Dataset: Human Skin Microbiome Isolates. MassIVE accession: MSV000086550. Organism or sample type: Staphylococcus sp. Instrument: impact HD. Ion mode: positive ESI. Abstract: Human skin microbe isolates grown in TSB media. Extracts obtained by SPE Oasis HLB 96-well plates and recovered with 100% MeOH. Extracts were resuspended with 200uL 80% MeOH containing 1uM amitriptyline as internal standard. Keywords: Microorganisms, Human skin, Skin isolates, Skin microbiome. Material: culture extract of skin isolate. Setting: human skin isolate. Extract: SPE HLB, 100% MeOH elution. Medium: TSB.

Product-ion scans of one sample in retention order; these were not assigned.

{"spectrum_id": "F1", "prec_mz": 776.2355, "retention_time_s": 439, "ions": {"167.0314": 183, "194.9847": 262, "223.0455": 222, "225.0283": 148, "284.9944": 293, "299.0493": 608, "300.0479": 132, "341.0149": 142, "355.0599": 999, "356.0633": 364, "357.0600": 204, "359.0182": 352, "371.0930": 206, "373.0863": 148, "429.0831": 235, "523.4678": 186, "607.3915": 234, "773.5880": 133}}

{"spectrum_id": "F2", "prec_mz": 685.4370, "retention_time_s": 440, "ions": {"510.4594": 8, "685.4369": 999}}

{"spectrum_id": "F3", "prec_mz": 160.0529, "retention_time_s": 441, "ions": {"103.0248": 45, "115.0258": 190, "117.0294": 208, "130.0393": 999, "131.0426": 157, "132.0544": 228, "142.0404": 92, "143.0472": 309, "160.0525": 429}}

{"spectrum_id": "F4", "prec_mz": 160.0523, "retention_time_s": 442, "ions": {"115.0262": 182, "117.0295": 259, "118.0338": 55, "130.0385": 999, "131.0446": 125, "132.0536": 280, "142.0404": 90, "143.0490": 243, "160.0526": 375}}

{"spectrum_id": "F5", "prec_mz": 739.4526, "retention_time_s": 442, "ions": {"194.9849": 38, "198.9549": 815, "216.9677": 84, "287.1816": 46, "423.1791": 50, "475.2354": 69, "497.2181": 75, "498.2282": 36, "509.4507": 47, "551.3262": 46, "607.3875": 60, "685.4359": 46, "736.5135": 42, "737.5057": 93, "739.4524": 999}}

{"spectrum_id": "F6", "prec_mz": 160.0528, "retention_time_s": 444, "ions": {"91.0232": 47, "103.0243": 47, "115.0261": 303, "116.0276": 45, "117.0294": 179, "120.0298": 59, "130.0386": 999, "131.0431": 96, "132.0552": 380, "142.0389": 62, "143.0471": 235, "144.0522": 45, "160.0523": 433}}

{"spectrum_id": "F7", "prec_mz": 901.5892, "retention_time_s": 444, "ions": {"145.0280": 13, "194.9837": 10, "463.1763": 13, "617.3130": 14, "645.3458": 61, "659.3654": 25, "660.3690": 13, "687.4028": 11, "725.4354": 12, "731.4874": 19, "739.4578": 45, "898.4953": 18, "899.4999": 14, "899.6973": 10, "901.5908": 999}}

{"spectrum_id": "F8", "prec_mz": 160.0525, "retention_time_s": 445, "ions": {"115.0255": 143, "117.0287": 202, "118.0366": 50, "120.0264": 51, "130.0387": 999, "131.0420": 84, "132.0540": 249, "133.0569": 59, "142.0423": 50, "143.0481": 198, "160.0530": 321}}

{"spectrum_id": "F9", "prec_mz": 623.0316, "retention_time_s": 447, "ions": {"125.9644": 46, "287.9364": 49, "289.9296": 81, "331.9433": 127, "351.9513": 84, "353.9448": 48, "373.9571": 50, "393.9635": 236, "413.9711": 146, "415.9665": 129, "455.9826": 195, "457.9802": 58, "475.9897": 241, "477.9855": 397, "540.0040": 999, "541.0074": 96, "558.0148": 317, "623.0312": 888}}

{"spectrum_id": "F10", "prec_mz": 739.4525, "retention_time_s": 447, "ions": {"194.9848": 36, "198.9544": 751, "216.9650": 118, "423.1883": 36, "475.2404": 60, "497.2203": 86, "497.2715": 34, "551.3336": 34, "685.4316": 38, "737.4236": 53, "737.5023": 48, "737.5686": 32, "739.4512": 999}}

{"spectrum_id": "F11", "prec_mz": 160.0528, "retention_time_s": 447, "ions": {"103.0249": 67, "115.0263": 160, "117.0285": 123, "120.0288": 51, "130.0389": 999, "131.0420": 91, "132.0544": 237, "142.0405": 106, "143.0485": 360, "158.0400": 51, "160.0519": 528}}

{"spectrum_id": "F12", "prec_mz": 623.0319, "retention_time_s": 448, "ions": {"289.9314": 62, "290.9139": 49, "291.9268": 47, "331.9431": 123, "349.9549": 44, "351.9508": 84, "353.9467": 48, "393.9630": 242, "413.9703": 150, "415.9659": 135, "455.9827": 218, "457.9794": 58, "475.9895": 244, "477.9850": 372, "540.0036": 999, "541.0052": 85, "558.0152": 338, "623.0317": 983}}

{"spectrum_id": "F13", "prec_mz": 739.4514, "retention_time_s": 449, "ions": {"123.0130": 28, "194.9841": 25, "198.9550": 599, "199.9586": 38, "216.9653": 96, "287.1835": 42, "288.1860": 26, "423.1754": 26, "475.2361": 80, "476.2383": 25, "497.2212": 88, "665.4113": 28, "737.4329": 34, "737.5038": 59, "739.4517": 999}}

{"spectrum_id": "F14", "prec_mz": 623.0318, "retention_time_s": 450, "ions": {"125.9642": 44, "289.9306": 77, "329.9488": 46, "331.9433": 130, "351.9502": 93, "353.9469": 59, "373.9565": 44, "393.9624": 265, "413.9707": 148, "415.9663": 142, "455.9821": 225, "457.9774": 74, "475.9889": 233, "477.9851": 388, "540.0038": 999, "541.0060": 90, "558.0143": 323, "623.0317": 974}}

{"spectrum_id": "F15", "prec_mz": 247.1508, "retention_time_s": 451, "ions": {"107.0313": 91, "120.0522": 67, "124.0597": 999, "148.0629": 198, "165.0902": 116}}

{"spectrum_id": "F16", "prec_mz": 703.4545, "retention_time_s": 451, "ions": {"194.9830": 999, "355.0597": 48, "509.4561": 167, "510.4580": 111, "703.4570": 298}}

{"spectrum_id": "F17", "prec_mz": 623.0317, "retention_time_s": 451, "ions": {"269.9235": 49, "289.9315": 71, "290.9146": 47, "329.9474": 44, "331.9428": 99, "351.9512": 72, "353.9478": 57, "393.9632": 228, "413.9709": 146, "415.9658": 149, "455.9827": 172, "457.9765": 51, "475.9895": 234, "477.9853": 377, "540.0037": 999, "541.0068": 89, "558.0146": 332, "623.0316": 942}}

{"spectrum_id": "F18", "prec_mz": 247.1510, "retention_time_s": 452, "ions": {"107.0313": 92, "120.0526": 88, "124.0596": 999, "125.0613": 101, "148.0606": 208, "165.0902": 89}}

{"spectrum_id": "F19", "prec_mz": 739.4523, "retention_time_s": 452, "ions": {"176.9711": 47, "198.9547": 676, "199.9619": 28, "216.9682": 83, "255.2196": 28, "287.1828": 48, "423.1832": 36, "475.2365": 91, "497.2238": 71, "665.4175": 35, "737.5078": 56, "739.4514": 999}}

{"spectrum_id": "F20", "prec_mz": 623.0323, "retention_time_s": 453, "ions": {"289.9312": 57, "329.9479": 43, "331.9443": 124, "351.9513": 87, "353.9464": 44, "373.9549": 46, "393.9630": 235, "395.9610": 42, "413.9711": 139, "415.9669": 134, "455.9829": 201, "457.9790": 72, "475.9893": 217, "477.9860": 381, "540.0037": 999, "541.0064": 100, "558.0152": 327, "623.0311": 975}}

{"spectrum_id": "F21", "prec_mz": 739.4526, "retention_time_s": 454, "ions": {"123.0145": 44, "197.0568": 52, "198.9546": 814, "216.9658": 71, "283.2511": 86, "287.1836": 52, "423.1808": 40, "475.2403": 72, "497.2232": 128, "737.5026": 46, "739.4524": 999}}

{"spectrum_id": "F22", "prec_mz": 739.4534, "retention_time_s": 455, "ions": {"198.9556": 820, "216.9668": 159, "255.2174": 94, "283.2481": 164, "287.1817": 41, "340.3123": 45, "423.1812": 51, "475.2376": 109, "476.2507": 36, "497.2207": 60, "498.2246": 38, "737.4265": 34, "737.5109": 52, "739.4525": 999}}

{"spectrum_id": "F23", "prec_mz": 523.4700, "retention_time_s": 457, "ions": {"71.0509": 99, "95.0536": 288, "97.0707": 79, "109.0726": 149, "110.0747": 78, "111.0873": 71, "123.0148": 71, "123.0892": 139, "137.1062": 172, "181.0604": 89, "193.0634": 112, "209.0633": 88, "237.0930": 81, "293.1203": 74, "351.1730": 73, "521.2675": 99, "521.3112": 106, "523.4686": 999}}

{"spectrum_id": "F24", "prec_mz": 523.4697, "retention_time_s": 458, "ions": {"81.0374": 208, "85.0705": 173, "95.0562": 304, "97.0698": 96, "109.0713": 280, "111.0880": 180, "123.0146": 209, "123.0906": 132, "125.1094": 108, "137.1061": 106, "151.1231": 163, "209.0597": 160, "223.0749": 154, "235.1145": 88, "237.0939": 129, "298.3372": 79, "307.1375": 121, "523.4683": 999}}

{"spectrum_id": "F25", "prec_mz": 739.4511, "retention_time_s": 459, "ions": {"176.9728": 32, "198.9548": 717, "216.9672": 117, "255.2175": 30, "283.2488": 169, "287.1858": 41, "311.2861": 35, "340.3118": 55, "423.1851": 51, "475.2412": 83, "497.2218": 109, "737.5011": 45, "739.4517": 999}}

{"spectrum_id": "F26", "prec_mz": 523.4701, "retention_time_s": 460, "ions": {"71.0508": 139, "81.0376": 125, "85.0686": 267, "95.0548": 271, "109.0714": 195, "123.0142": 299, "123.0883": 194, "151.1231": 142, "181.0637": 144, "193.0644": 183, "209.0600": 116, "265.0902": 92, "335.1748": 113, "375.2042": 105, "521.2537": 112, "521.3049": 106, "521.3991": 105, "523.4689": 999}}

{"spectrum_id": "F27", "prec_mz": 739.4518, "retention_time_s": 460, "ions": {"198.9549": 719, "216.9668": 88, "255.2160": 51, "283.2495": 167, "287.1832": 68, "311.2823": 48, "340.3113": 78, "423.1833": 45, "475.2378": 107, "497.2259": 85, "498.2207": 30, "737.4160": 32, "737.4975": 30, "739.4520": 999}}

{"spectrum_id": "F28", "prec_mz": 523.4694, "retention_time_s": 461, "ions": {"81.0354": 93, "83.0524": 111, "85.0701": 185, "95.0544": 366, "97.0713": 102, "109.0713": 159, "123.0155": 131, "123.0915": 163, "179.0463": 97, "205.0635": 114, "209.0599": 95, "223.0774": 92, "237.0963": 98, "265.0918": 88, "270.3044": 124, "283.2528": 128, "521.3372": 128, "523.4684": 999}}

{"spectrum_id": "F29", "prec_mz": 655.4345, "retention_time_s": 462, "ions": {"255.1195": 37, "445.2670": 308, "446.2701": 102, "460.2902": 922, "461.2943": 286, "655.4340": 999}}

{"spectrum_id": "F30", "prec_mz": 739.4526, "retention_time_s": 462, "ions": {"198.9549": 701, "199.9601": 39, "216.9674": 112, "287.1828": 87, "423.1785": 34, "475.2397": 97, "497.2215": 84, "498.2310": 31, "509.4578": 35, "737.3869": 29, "737.4357": 35, "737.5129": 33, "739.4518": 999}}

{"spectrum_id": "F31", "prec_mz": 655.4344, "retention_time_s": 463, "ions": {"417.2339": 43, "445.2651": 290, "446.2716": 94, "460.2902": 934, "461.2933": 340, "462.2965": 49, "655.4339": 999}}

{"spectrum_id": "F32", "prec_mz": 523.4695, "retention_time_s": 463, "ions": {"67.0194": 89, "81.0364": 117, "83.0525": 102, "85.0689": 84, "95.0540": 270, "96.0580": 88, "109.0718": 149, "111.0873": 98, "123.0127": 115, "123.0882": 100, "137.1073": 100, "163.0524": 84, "193.0629": 136, "195.0399": 86, "237.0947": 210, "520.3194": 92, "521.2633": 145, "523.4705": 999}}

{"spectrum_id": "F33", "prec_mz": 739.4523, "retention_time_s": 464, "ions": {"198.9544": 699, "216.9684": 106, "287.1818": 57, "423.1842": 32, "475.2346": 56, "497.2230": 53, "721.4390": 33, "737.5064": 30, "739.4523": 999}}

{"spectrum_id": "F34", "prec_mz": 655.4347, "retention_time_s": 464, "ions": {"417.2357": 42, "445.2667": 337, "446.2693": 95, "460.2905": 968, "461.2946": 347, "462.2979": 54, "655.4339": 999}}

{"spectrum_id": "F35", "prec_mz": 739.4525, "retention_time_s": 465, "ions": {"198.9548": 628, "216.9666": 95, "287.1816": 29, "299.2496": 25, "423.1851": 37, "475.2385": 102, "476.2426": 28, "497.2240": 96, "498.2303": 29, "737.4169": 34, "737.5109": 44, "739.4513": 999}}

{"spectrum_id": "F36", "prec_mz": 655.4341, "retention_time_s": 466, "ions": {"417.2346": 42, "445.2664": 367, "446.2708": 104, "460.2906": 991, "461.2938": 344, "462.2987": 59, "655.4341": 999}}

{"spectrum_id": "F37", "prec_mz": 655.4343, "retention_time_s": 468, "ions": {"445.2664": 298, "446.2702": 91, "460.2898": 900, "461.2934": 284, "462.2978": 55, "655.4335": 999}}

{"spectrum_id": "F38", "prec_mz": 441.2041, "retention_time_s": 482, "ions": {"123.0136": 999, "137.0293": 488, "165.0278": 223, "179.0454": 449, "181.0607": 327, "193.0631": 456, "195.0784": 303, "197.0576": 354, "223.0765": 335, "237.0924": 679, "251.1085": 225, "255.1051": 631, "267.1066": 231, "293.1238": 242, "295.1400": 266, "438.1923": 419, "439.1886": 290, "439.2214": 435}}

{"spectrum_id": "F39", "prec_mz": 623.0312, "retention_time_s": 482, "ions": {"125.9643": 53, "269.9219": 51, "289.9300": 62, "291.9258": 52, "311.9352": 49, "331.9455": 92, "351.9500": 85, "393.9640": 216, "413.9698": 168, "415.9644": 144, "455.9828": 175, "457.9794": 81, "475.9890": 199, "477.9862": 392, "540.0030": 999, "541.0073": 117, "558.0150": 309, "623.0324": 751}}

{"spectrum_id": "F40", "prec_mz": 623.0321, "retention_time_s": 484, "ions": {"125.9644": 45, "269.9231": 55, "289.9310": 67, "291.9268": 51, "331.9437": 116, "351.9501": 97, "353.9468": 45, "393.9632": 223, "413.9683": 163, "415.9666": 150, "455.9822": 223, "457.9786": 81, "475.9885": 248, "477.9850": 450, "540.0042": 999, "541.0055": 97, "558.0157": 346, "623.0316": 928}}

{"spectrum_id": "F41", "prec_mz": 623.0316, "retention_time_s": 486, "ions": {"269.9211": 48, "289.9307": 65, "291.9277": 52, "331.9434": 143, "351.9522": 89, "373.9544": 46, "393.9628": 240, "395.9579": 49, "413.9713": 138, "415.9669": 138, "455.9827": 253, "457.9797": 68, "475.9901": 228, "477.9845": 375, "540.0035": 999, "541.0046": 105, "558.0153": 324, "623.0322": 915}}

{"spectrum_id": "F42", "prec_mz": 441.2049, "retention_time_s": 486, "ions": {"121.0335": 240, "123.0142": 999, "177.0680": 211, "179.0466": 232, "181.0614": 477, "183.0408": 229, "193.0624": 264, "197.0603": 345, "223.0751": 210, "237.0927": 842, "255.1052": 299, "267.1035": 214, "293.1266": 209, "295.1362": 200, "371.1547": 425, "438.1924": 365, "438.2304": 233, "439.2151": 319}}

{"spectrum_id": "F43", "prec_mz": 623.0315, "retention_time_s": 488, "ions": {"331.9451": 118, "333.9402": 55, "351.9525": 69, "353.9458": 46, "373.9549": 53, "393.9628": 195, "395.9604": 43, "413.9709": 147, "415.9671": 125, "455.9844": 214, "457.9785": 72, "475.9911": 200, "477.9847": 336, "540.0041": 999, "541.0068": 117, "558.0135": 283, "621.4156": 59, "623.0322": 971}}

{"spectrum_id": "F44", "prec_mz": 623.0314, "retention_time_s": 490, "ions": {"287.9341": 43, "289.9308": 59, "290.9174": 52, "331.9444": 104, "333.9413": 41, "351.9514": 86, "373.9558": 44, "393.9619": 229, "413.9712": 142, "415.9659": 118, "455.9836": 162, "457.9781": 73, "475.9887": 206, "477.9852": 304, "540.0030": 962, "541.0076": 93, "558.0148": 340, "623.0311": 999}}

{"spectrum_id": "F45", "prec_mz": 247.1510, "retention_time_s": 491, "ions": {"107.0301": 56, "124.0598": 999, "148.0627": 298, "165.0908": 110}}

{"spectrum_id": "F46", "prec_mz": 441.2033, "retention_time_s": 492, "ions": {"123.0138": 999, "137.0311": 395, "165.0285": 327, "179.0471": 277, "181.0650": 374, "193.0629": 672, "195.0788": 323, "197.0587": 432, "209.0603": 812, "223.0759": 489, "235.1147": 360, "237.0916": 742, "251.1095": 662, "255.1045": 321, "295.1385": 520, "311.1346": 467, "438.2029": 356, "439.2255": 512}}

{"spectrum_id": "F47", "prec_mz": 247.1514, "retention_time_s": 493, "ions": {"107.0307": 100, "124.0596": 999, "125.0632": 57, "148.0622": 297, "165.0905": 119}}

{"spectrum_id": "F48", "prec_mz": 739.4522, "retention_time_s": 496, "ions": {"123.0132": 31, "176.9686": 27, "197.0575": 40, "198.9550": 663, "216.9692": 69, "287.1811": 53, "423.1793": 43, "475.2382": 79, "497.2206": 90, "736.5400": 28, "737.4055": 31, "737.5018": 42, "739.4523": 999}}

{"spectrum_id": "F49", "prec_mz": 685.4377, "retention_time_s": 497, "ions": {"123.0144": 6, "685.4371": 999}}

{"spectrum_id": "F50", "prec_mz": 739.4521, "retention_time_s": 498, "ions": {"123.0135": 42, "198.9552": 753, "209.0598": 36, "216.9671": 93, "287.1826": 45, "423.1842": 51, "475.2393": 66, "497.2199": 75, "737.3983": 45, "737.5027": 44, "739.4513": 999}}

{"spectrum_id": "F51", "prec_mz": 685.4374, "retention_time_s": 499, "ions": {"685.4371": 999}}

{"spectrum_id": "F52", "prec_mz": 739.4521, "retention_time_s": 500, "ions": {"123.0158": 44, "198.9549": 807, "216.9663": 104, "287.1817": 66, "423.1797": 44, "475.2415": 132, "497.2239": 96, "607.3881": 36, "685.4376": 59, "737.4274": 57, "737.5024": 107, "739.4513": 999}}

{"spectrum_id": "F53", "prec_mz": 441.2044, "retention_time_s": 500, "ions": {"123.0149": 999, "137.0321": 362, "179.0483": 410, "179.0837": 218, "181.0628": 700, "183.0423": 201, "193.0621": 316, "197.0568": 291, "209.0580": 190, "211.0742": 270, "237.0948": 639, "251.1110": 235, "255.1081": 196, "291.1471": 194, "295.1369": 345, "311.1358": 272, "439.2231": 428, "441.2047": 223}}

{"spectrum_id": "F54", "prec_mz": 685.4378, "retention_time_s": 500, "ions": {"685.4376": 999}}

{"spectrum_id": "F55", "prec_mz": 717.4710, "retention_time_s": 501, "ions": {"194.9830": 999, "195.9854": 46, "523.4697": 169, "524.4725": 59, "545.4536": 48, "717.4697": 156}}

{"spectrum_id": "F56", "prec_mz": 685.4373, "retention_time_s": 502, "ions": {"685.4371": 999}}

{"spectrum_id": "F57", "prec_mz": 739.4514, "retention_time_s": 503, "ions": {"123.0132": 60, "198.9550": 788, "216.9671": 95, "287.1833": 66, "423.1863": 46, "475.2401": 54, "495.2633": 40, "497.2218": 105, "551.3245": 64, "607.3977": 38, "685.4411": 69, "736.5309": 39, "737.4113": 59, "737.5034": 69, "739.4520": 999}}

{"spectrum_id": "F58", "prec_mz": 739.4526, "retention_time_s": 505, "ions": {"80.0166": 44, "198.9549": 650, "199.9573": 52, "209.0578": 37, "216.9675": 121, "287.1833": 56, "423.1822": 40, "475.2370": 79, "495.2611": 62, "497.2197": 82, "551.3292": 58, "552.3253": 36, "607.3893": 37, "663.4579": 37, "685.4385": 97, "737.4016": 63, "737.5045": 76, "739.4530": 999}}

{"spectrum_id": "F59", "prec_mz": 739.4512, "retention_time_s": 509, "ions": {"123.0136": 49, "176.9716": 33, "198.9546": 806, "216.9653": 118, "287.1837": 35, "475.2404": 92, "495.2558": 54, "497.2212": 82, "551.3305": 59, "607.3902": 58, "663.4487": 56, "685.4393": 116, "686.4429": 45, "737.4026": 45, "737.5023": 70, "739.4523": 999}}

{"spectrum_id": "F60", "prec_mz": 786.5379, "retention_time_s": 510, "ions": {"105.0399": 359, "122.0694": 466, "123.0138": 45, "123.0697": 60, "124.0597": 999, "125.0612": 71, "137.0303": 59, "439.2005": 56, "495.2627": 403, "496.2618": 129, "551.3272": 349, "552.3304": 193, "553.3309": 41, "607.3876": 380, "608.3923": 191, "609.3917": 41, "663.4539": 321, "664.4582": 147}}

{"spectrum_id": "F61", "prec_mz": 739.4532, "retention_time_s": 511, "ions": {"123.0132": 37, "198.9554": 665, "216.9667": 117, "237.0928": 29, "287.1823": 59, "423.1827": 70, "475.2382": 99, "497.2203": 80, "498.2290": 36, "551.3305": 46, "685.4402": 47, "737.4029": 43, "737.4977": 52, "739.4517": 999}}

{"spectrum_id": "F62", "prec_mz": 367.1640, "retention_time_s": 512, "ions": {"123.0143": 519, "138.0379": 140, "179.0462": 163, "181.0635": 175, "193.0636": 270, "195.0787": 263, "209.0603": 140, "223.0769": 246, "235.0769": 125, "235.1120": 162, "237.0928": 999, "307.1375": 179, "309.1223": 168, "309.1550": 128, "324.3152": 331, "365.1427": 198, "365.1882": 213, "367.1605": 269}}

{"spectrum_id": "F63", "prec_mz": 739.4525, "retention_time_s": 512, "ions": {"123.0139": 52, "195.0809": 33, "198.9549": 642, "216.9678": 90, "287.1830": 56, "423.1823": 61, "475.2437": 74, "497.2199": 61, "737.4077": 50, "737.5209": 43, "739.4518": 999}}

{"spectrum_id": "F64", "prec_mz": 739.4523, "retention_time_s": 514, "ions": {"123.0132": 49, "176.9701": 35, "197.0578": 31, "198.9552": 782, "216.9670": 119, "287.1802": 60, "423.1839": 62, "475.2430": 82, "497.2220": 105, "737.4905": 33, "739.4504": 999}}

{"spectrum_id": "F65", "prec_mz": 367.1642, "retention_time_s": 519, "ions": {"121.0346": 240, "123.0148": 532, "179.0476": 415, "179.0807": 189, "181.0626": 389, "191.0486": 214, "193.0624": 210, "195.0780": 288, "209.0611": 418, "221.0988": 222, "223.0796": 296, "237.0937": 999, "251.1105": 227, "277.1260": 186, "324.3192": 399, "365.1329": 266, "365.1820": 393, "367.1654": 263}}

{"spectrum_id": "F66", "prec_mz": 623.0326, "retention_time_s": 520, "ions": {"197.0590": 51, "209.0592": 60, "289.9294": 81, "291.9236": 51, "331.9445": 138, "351.9504": 76, "393.9621": 198, "413.9695": 104, "415.9655": 143, "455.9815": 159, "457.9749": 71, "475.9863": 233, "477.9850": 339, "540.0040": 825, "541.0035": 100, "558.0162": 334, "621.4168": 59, "623.0308": 999}}

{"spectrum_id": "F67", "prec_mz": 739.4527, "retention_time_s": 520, "ions": {"123.0141": 33, "137.0308": 34, "198.9544": 825, "216.9671": 138, "237.0908": 36, "287.1848": 53, "423.1841": 43, "475.2369": 57, "497.2250": 92, "737.3981": 43, "737.4934": 38, "739.4529": 999}}

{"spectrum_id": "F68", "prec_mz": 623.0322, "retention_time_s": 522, "ions": {"125.9639": 51, "274.9164": 48, "289.9310": 89, "291.9298": 48, "331.9438": 117, "351.9526": 108, "353.9420": 72, "393.9611": 220, "413.9718": 166, "415.9661": 171, "455.9809": 207, "457.9761": 55, "475.9856": 221, "477.9848": 397, "540.0034": 999, "541.0038": 96, "558.0142": 315, "623.0322": 997}}

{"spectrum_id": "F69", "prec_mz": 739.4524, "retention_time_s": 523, "ions": {"123.0163": 29, "137.0313": 27, "176.9697": 43, "198.9547": 663, "209.0592": 27, "216.9693": 77, "237.0904": 35, "271.1043": 28, "423.1814": 40, "475.2405": 126, "497.2231": 75, "736.5305": 28, "737.3984": 34, "737.4381": 34, "737.5123": 37, "739.4523": 999}}

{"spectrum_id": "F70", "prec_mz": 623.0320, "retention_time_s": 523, "ions": {"123.0143": 76, "125.9651": 56, "269.9201": 64, "289.9303": 56, "331.9412": 111, "351.9526": 88, "393.9620": 230, "413.9703": 181, "415.9663": 186, "455.9846": 173, "457.9767": 65, "475.9887": 287, "477.9843": 431, "540.0032": 999, "541.0073": 108, "558.0153": 358, "621.4095": 60, "623.0313": 806}}

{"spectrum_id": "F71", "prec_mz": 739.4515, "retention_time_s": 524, "ions": {"123.0132": 55, "137.0322": 50, "197.0582": 38, "198.9549": 714, "216.9668": 75, "237.0969": 35, "267.1083": 35, "287.1825": 64, "311.1425": 33, "423.1840": 63, "437.1875": 46, "475.2390": 82, "497.2171": 68, "737.3657": 29, "737.3948": 37, "737.5103": 59, "739.4509": 999}}

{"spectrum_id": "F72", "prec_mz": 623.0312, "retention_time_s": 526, "ions": {"123.0157": 52, "197.0569": 55, "245.9213": 56, "290.9141": 64, "331.9436": 103, "393.9643": 212, "413.9730": 95, "415.9657": 128, "455.9810": 197, "475.9894": 269, "477.9854": 351, "478.9807": 62, "540.0040": 999, "541.0110": 113, "558.0155": 310, "620.4128": 55, "621.4160": 52, "623.0309": 883}}

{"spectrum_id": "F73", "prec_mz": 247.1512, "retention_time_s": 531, "ions": {"107.0306": 50, "124.0599": 999, "125.0626": 93, "148.0619": 303, "165.0899": 106}}

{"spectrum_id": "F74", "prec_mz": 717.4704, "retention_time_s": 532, "ions": {"194.9830": 999, "523.4689": 170, "524.4732": 79, "545.4522": 45, "717.4680": 153}}
